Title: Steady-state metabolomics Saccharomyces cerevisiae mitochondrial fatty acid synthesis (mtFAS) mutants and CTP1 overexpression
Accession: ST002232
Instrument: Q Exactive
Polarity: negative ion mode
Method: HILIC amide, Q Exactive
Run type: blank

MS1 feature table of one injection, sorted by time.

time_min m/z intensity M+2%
10.41 83.025 2.5e6 -
10.41 194.906 5.7e6 -
10.46 116.929 9.0e6 -
10.50 109.041 3.5e6 -
10.50 91.030 2.4e6 -
10.50 83.025 2.3e6 -
10.50 132.057 2.3e6 -
10.51 136.892 6.1e6 -
10.56 106.041 7.9e6 -
10.56 135.895 2.7e6 32
10.64 194.906 5.2e6 -
10.66 106.041 6.4e6 -
10.85 106.041 4.7e6 -
11.07 106.041 8.6e6 -
11.19 106.041 8.0e6 -
11.32 136.892 8.2e6 -
11.32 194.906 7.7e6 -
11.32 135.895 3.1e6 30
11.36 90.010 2.4e6 -
11.41 106.041 8.9e6 -
11.46 109.041 3.7e6 -
11.46 83.025 2.7e6 -
11.50 136.892 7.4e6 -
11.50 194.906 6.1e6 -
11.50 135.895 2.9e6 -
11.51 83.025 3.9e6 -
11.51 134.036 2.5e6 5
11.51 122.036 2.2e6 9
11.51 109.041 6.2e6 -
11.51 91.030 4.6e6 -
11.51 132.057 4.3e6 -
11.51 148.052 2.9e6 -
11.51 145.052 2.6e6 11
11.51 107.037 2.6e6 -
11.51 105.046 2.2e6 74
11.51 93.010 2.1e6 -
11.51 118.041 2.1e6 -
11.53 130.041 3.5e6 -
11.53 120.057 2.8e6 -
11.55 83.025 2.6e6 -
11.55 109.041 3.7e6 -
11.55 91.030 2.3e6 -
11.60 194.906 7.1e6 -
11.65 109.041 4.7e6 -
11.65 83.025 3.2e6 -
11.65 91.030 3.0e6 -
11.65 90.010 2.9e6 -
11.65 132.057 2.8e6 -
11.65 130.041 2.5e6 -
11.65 134.036 2.2e6 -
11.66 107.037 2.6e6 -
11.67 136.892 9.3e6 -
11.67 194.906 7.8e6 -
11.67 135.895 3.7e6 28
11.68 83.025 2.4e6 -
11.69 132.057 3.7e6 -
11.69 130.041 3.3e6 3
11.70 109.041 4.2e6 -
11.70 91.030 3.7e6 -
11.70 83.025 3.1e6 -
11.70 120.057 2.5e6 -
11.70 148.052 2.1e6 -
11.77 106.041 7.8e6 -
11.79 136.892 6.9e6 -
11.79 135.895 2.7e6 -
11.90 194.906 7.8e6 -
11.94 109.041 2.9e6 -
11.94 83.025 2.1e6 3
11.99 109.041 2.4e6 -
12.00 90.010 2.8e6 -
12.00 106.041 7.5e6 -
12.12 106.041 2.7e6 -
12.38 340.796 2.3e6 38
12.40 135.895 2.5e6 -
12.79 236.953 4.2e6 -
13.31 160.893 4.0e6 -
13.31 161.894 2.4e6 -
13.32 159.894 4.0e6 -
13.32 158.893 2.3e6 -
13.38 162.894 5.7e6 -
13.42 164.896 2.4e6 -
13.46 340.796 2.9e6 -
13.48 156.895 3.7e6 -
13.94 272.883 4.2e6 -
14.30 195.906 3.3e6 2
15.39 237.871 7.0e6 -
15.39 236.870 4.2e6 -
15.40 238.870 7.7e6 -
15.40 234.872 6.7e6 -
15.40 242.873 4.2e6 -
15.40 239.871 4.1e6 -
15.42 194.906 2.1e6 -
15.43 240.871 9.9e6 -
15.43 238.870 7.4e6 -
15.43 237.871 6.6e6 -
15.43 234.872 6.1e6 -
15.43 242.872 4.1e6 -
15.43 239.871 3.9e6 -
15.43 164.895 2.2e6 -
15.43 99.926 7.4e6 -
